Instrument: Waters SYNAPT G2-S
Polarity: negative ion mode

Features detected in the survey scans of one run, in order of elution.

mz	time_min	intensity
399.167	4.11	2.9e2
383.009	4.11	2.1e2
565.129	4.11	1.5e2
637.142	4.13	1.2e3
418.208	4.13	8.8e2
380.177	4.13	2.6e2
429.215	4.13	2.6e2
267.124	4.13	2.3e2
501.033	4.13	2.3e2
473.110	4.13	2.1e2
132.048	4.13	1.2e2
184.097	4.15	1.6e3
349.002	4.15	5.3e2
383.170	4.15	3.8e2
375.163	4.15	3.3e2
351.020	4.15	2.1e2
266.103	4.16	1.5e3
625.141	4.16	8.0e2
196.098	4.16	6.7e2
405.212	4.16	2.6e2
160.040	4.16	2.5e2
191.021	4.16	2.3e2
350.001	4.16	1.6e2
304.915	4.16	1.5e2
263.129	4.18	7.4e2
348.148	4.18	7.3e2
139.075	4.18	5.2e2
239.129	4.18	4.4e2
305.123	4.18	4.2e2
417.213	4.18	3.6e2
228.124	4.18	3.2e2
313.164	4.18	1.5e2
337.996	4.18	1.4e2
246.993	4.20	2.1e2
173.081	4.22	1.2e3
802.873	4.22	9.8e2
840.866	4.22	7.3e2
738.831	4.22	4.9e2
204.982	4.22	4.6e2
587.106	4.22	3.0e2
136.923	4.22	2.3e2
296.057	4.22	1.9e2
269.141	4.22	1.8e2
145.014	4.22	1.3e2
361.187	4.24	1.5e3
243.123	4.24	6.6e2
371.169	4.24	3.7e2
172.077	4.24	2.1e2
627.153	4.24	1.3e2
463.095	4.24	1.2e2
194.082	4.26	1.6e3
515.088	4.26	1.4e3
337.033	4.26	9.4e2
278.104	4.26	4.4e2
411.127	4.26	3.8e2
736.152	4.26	3.5e2
391.197	4.26	2.1e2
349.188	4.26	1.4e2
389.145	4.28	2.2e3
311.056	4.28	2.2e3
268.038	4.28	1.4e3
184.097	4.28	1.2e3
1035.206	4.28	9.1e2
359.171	4.28	6.8e2
473.108	4.28	5.8e2
585.089	4.28	5.5e2
593.058	4.28	5.5e2
637.050	4.28	4.1e2
617.023	4.28	4.1e2
294.138	4.28	3.8e2
886.913	4.28	1.8e2
225.113	4.28	1.8e2
322.133	4.28	1.5e2
171.102	4.30	1.2e3
361.150	4.30	1.0e3
268.155	4.30	5.0e2
904.297	4.30	4.6e2
252.033	4.30	3.4e2
351.015	4.30	3.0e2
485.109	4.30	2.5e2
469.141	4.30	2.0e2
260.875	4.30	1.8e2
427.193	4.30	1.6e2
163.040	4.30	1.4e2
631.189	4.30	1.1e2
505.137	4.31	1.6e3
153.092	4.31	6.6e2
515.145	4.31	5.0e2
483.155	4.31	3.0e2
411.133	4.31	2.4e2
215.129	4.31	2.4e2
347.174	4.31	2.1e2
336.053	4.31	1.9e2
363.166	4.31	1.6e2
443.145	4.31	1.6e2
219.064	4.33	4.8e2
807.384	4.33	2.3e2
252.085	4.33	1.6e2
463.085	4.35	2.1e2
277.166	4.35	1.9e2
433.111	4.35	1.6e2
199.097	4.36	9.3e2
292.116	4.36	8.1e2
113.024	4.36	7.1e2
413.107	4.36	7.1e2
201.113	4.36	2.9e2
229.018	4.36	1.6e2
283.988	4.36	1.2e2
155.107	4.38	6.0e2
221.080	4.38	4.6e2
244.156	4.38	4.6e2
385.150	4.38	4.2e2
271.063	4.38	2.7e2
306.136	4.38	2.0e2
321.156	4.40	1.3e3
231.160	4.40	9.0e2
656.296	4.40	6.8e2
245.139	4.40	5.3e2
309.063	4.40	2.1e2
435.224	4.43	1.1e3
236.083	4.43	8.4e2
186.929	4.43	4.1e2
256.156	4.43	3.4e2
380.030	4.43	2.3e2
459.093	4.43	2.1e2
376.145	4.43	1.6e2
295.129	4.43	1.4e2
203.129	4.44	2.1e3
449.109	4.44	9.9e2
373.187	4.44	7.1e2
314.061	4.44	6.0e2
633.297	4.44	5.6e2
380.035	4.44	3.8e2
358.053	4.44	3.0e2
146.961	4.44	3.0e2
280.073	4.44	2.9e2
461.204	4.44	1.9e2
255.160	4.44	1.4e2
135.045	4.44	1.3e2
185.118	4.46	8.8e2
271.119	4.46	4.6e2
387.202	4.46	4.6e2
283.119	4.46	4.2e2
241.144	4.46	3.6e2
608.137	4.46	3.4e2
285.170	4.46	2.9e2
656.807	4.46	2.5e2
1113.498	4.46	2.2e2
123.044	4.46	1.7e2
399.162	4.46	1.6e2
441.175	4.46	1.6e2
659.125	4.46	1.6e2
137.024	4.48	1.9e3
1063.520	4.48	1.8e3
273.171	4.48	7.7e2
269.140	4.48	7.1e2
299.188	4.48	2.3e2
417.213	4.48	1.2e2
269.139	4.50	1.1e3
194.046	4.50	2.8e2
237.125	4.50	2.7e2
150.056	4.50	1.7e2
409.076	4.50	1.7e2
629.113	4.50	1.6e2
243.123	4.51	9.7e2
522.201	4.51	6.1e2
575.275	4.51	4.7e2
450.076	4.51	4.4e2
419.030	4.51	3.1e2
265.107	4.51	2.4e2
355.049	4.51	2.3e2
1113.005	4.51	2.2e2
1198.610	4.51	2.0e2
405.176	4.51	1.7e2
398.114	4.53	1.5e3
321.011	4.53	1.3e3
368.080	4.53	1.1e3
155.108	4.53	7.9e2
387.166	4.53	7.4e2
107.050	4.53	6.8e2
352.110	4.53	5.0e2
679.254	4.53	4.1e2
332.118	4.53	3.8e2
373.153	4.53	3.2e2
428.168	4.53	1.7e2
759.404	4.53	1.3e2
198.113	4.55	2.0e3
357.119	4.55	5.4e2
286.110	4.55	4.9e2
431.191	4.55	3.2e2
345.155	4.55	1.9e2
429.214	4.55	1.6e2
111.008	4.55	1.4e2
473.072	4.56	1.2e3
607.132	4.56	9.5e2
199.097	4.56	5.0e2
231.123	4.56	4.2e2
505.101	4.56	3.0e2
297.039	4.56	2.7e2
204.979	4.56	2.3e2
265.144	4.56	2.2e2
427.200	4.56	1.9e2
429.177	4.56	1.7e2
142.123	4.58	2.3e3
316.071	4.58	2.1e3
286.038	4.58	1.4e3
457.186	4.58	1.2e3
383.171	4.58	1.2e3
435.223	4.58	7.3e2
267.123	4.58	3.8e2
323.005	4.58	2.7e2
328.045	4.58	2.4e2
346.132	4.58	2.3e2
390.016	4.58	1.9e2
395.166	4.61	1.3e3
463.203	4.61	4.9e2
364.017	4.61	2.9e2
384.059	4.61	2.0e2
337.038	4.61	1.5e2
345.229	4.63	3.7e2
463.244	4.63	3.1e2
461.206	4.63	2.8e2
817.385	4.63	1.2e2
266.139	4.63	1.1e2
285.171	4.64	6.3e2
322.126	4.64	2.8e2
267.160	4.66	2.0e3
263.129	4.66	1.4e3
433.207	4.66	4.1e2
301.057	4.66	2.0e2
334.132	4.66	1.7e2
514.235	4.68	9.9e2
247.059	4.68	8.2e2
419.098	4.68	7.6e2
331.116	4.68	3.3e2
887.192	4.68	1.6e2
253.144	4.68	1.4e2
282.134	4.70	1.4e3
243.102	4.70	7.4e2
380.175	4.70	4.5e2
329.101	4.70	4.0e2
137.097	4.70	3.5e2
638.136	4.70	1.8e2
361.150	4.71	1.2e3
387.202	4.71	1.1e3
184.097	4.71	4.5e2
463.087	4.71	2.9e2
238.109	4.71	2.2e2
535.114	4.71	2.2e2
251.128	4.71	1.8e2
244.155	4.71	1.6e2
363.166	4.73	7.9e2
383.171	4.73	6.3e2
417.118	4.73	2.0e2
305.022	4.75	4.2e2
256.155	4.75	2.8e2
152.918	4.75	2.6e2
254.919	4.75	2.1e2
271.062	4.75	2.0e2
101.941	4.75	1.5e2
361.186	4.76	1.4e3
198.113	4.76	1.1e3
712.871	4.76	4.4e2
508.221	4.76	4.4e2
389.145	4.76	4.3e2
271.155	4.76	2.0e2
429.211	4.76	1.9e2
260.873	4.76	1.7e2
112.985	4.76	1.7e2
385.187	4.79	9.0e2
377.196	4.79	7.4e2
475.088	4.79	3.2e2
508.225	4.79	2.8e2
750.878	4.79	2.3e2
611.042	4.79	1.5e2
453.176	4.79	1.1e2
347.171	4.81	1.3e3
359.116	4.81	6.2e2
473.146	4.81	1.2e2
180.912	4.83	8.0e2
387.001	4.83	3.6e2
254.100	4.83	2.9e2
347.208	4.83	2.7e2
510.146	4.83	1.7e2
351.018	4.84	4.5e2
691.192	4.84	1.9e2
391.199	4.84	1.9e2
201.113	4.84	1.7e2
313.128	4.84	1.2e2
433.208	4.86	4.4e2
395.169	4.86	4.2e2
509.163	4.86	4.1e2
391.195	4.86	4.1e2
457.135	4.86	3.1e2
728.390	4.86	2.2e2
426.162	4.86	1.9e2
409.161	4.86	1.8e2
363.164	4.86	1.6e2
425.181	4.88	1.5e3
493.135	4.88	6.4e2
210.077	4.88	5.4e2
242.139	4.88	4.1e2
345.143	4.88	3.1e2
196.097	4.88	2.7e2
323.161	4.90	1.5e3
405.213	4.90	3.7e2
287.186	4.90	1.6e2
411.981	4.90	1.5e2
263.128	4.91	2.3e3
331.116	4.91	2.4e2
637.132	4.91	1.5e2
445.208	4.93	7.3e2
203.002	4.93	6.9e2
273.171	4.93	3.8e2
266.139	4.93	3.2e2
265.105	4.93	2.6e2
124.007	4.93	1.1e2
243.124	4.95	1.1e3
429.213	4.95	6.9e2
203.068	4.95	5.1e2
319.047	4.95	2.6e2
515.093	4.95	2.2e2
444.188	4.95	2.1e2
199.097	4.98	1.7e3
186.113	4.98	1.4e3
223.061	4.98	9.5e2
283.051	4.98	8.2e2
391.105	4.98	7.3e2
663.261	4.98	7.0e2
245.043	4.98	4.4e2
341.029	4.98	3.6e2
515.086	4.98	2.7e2
417.214	4.98	2.6e2
443.071	4.98	2.2e2
135.081	4.98	2.2e2
239.902	4.98	1.9e2
385.186	4.99	1.8e3
268.156	4.99	1.3e3
381.228	4.99	6.9e2
215.108	4.99	5.4e2
357.241	4.99	4.4e2
432.222	4.99	3.7e2
197.119	4.99	2.3e2
125.097	4.99	1.7e2
1013.455	5.01	3.4e2
327.084	5.01	3.2e2
453.074	5.01	1.9e2
180.972	5.01	1.5e2
522.240	5.01	1.2e2
695.181	5.01	1.2e2
697.868	5.03	4.7e2
186.929	5.03	4.4e2
949.957	5.03	3.7e2
136.923	5.03	2.2e2
698.371	5.03	1.8e2
629.113	5.03	1.5e2
257.142	5.03	1.5e2
417.121	5.03	1.3e2
938.970	5.04	1.4e3
284.150	5.04	9.6e2
409.148	5.04	5.8e2
359.171	5.04	2.6e2
305.065	5.04	2.6e2
220.098	5.04	2.1e2
197.081	5.06	3.0e2
281.045	5.06	2.0e2
219.063	5.06	1.9e2
285.133	5.06	1.8e2
153.092	5.06	1.6e2
288.182	5.08	7.8e2
130.966	5.08	7.4e2
457.077	5.08	6.2e2
583.264	5.08	2.8e2
343.212	5.08	2.3e2
631.185	5.08	2.2e2
1043.003	5.08	2.2e2
547.111	5.08	1.1e2
553.193	5.10	5.2e2
461.068	5.10	4.7e2
608.132	5.10	4.2e2
207.012	5.10	3.8e2
347.206	5.10	2.9e2
427.195	5.10	2.8e2
463.084	5.10	2.2e2
273.170	5.10	2.0e2
501.036	5.10	1.3e2
347.214	5.10	1.2e2
266.140	5.11	2.0e3
787.268	5.11	9.6e2
629.267	5.11	4.2e2
225.113	5.11	1.1e2
235.923	5.11	1.1e2
265.144	5.13	7.4e2
521.129	5.13	3.7e2
461.075	5.13	3.3e2
999.533	5.13	2.0e2
112.985	5.13	1.7e2
361.187	5.16	1.1e3
1023.456	5.16	4.3e2
216.908	5.16	3.8e2
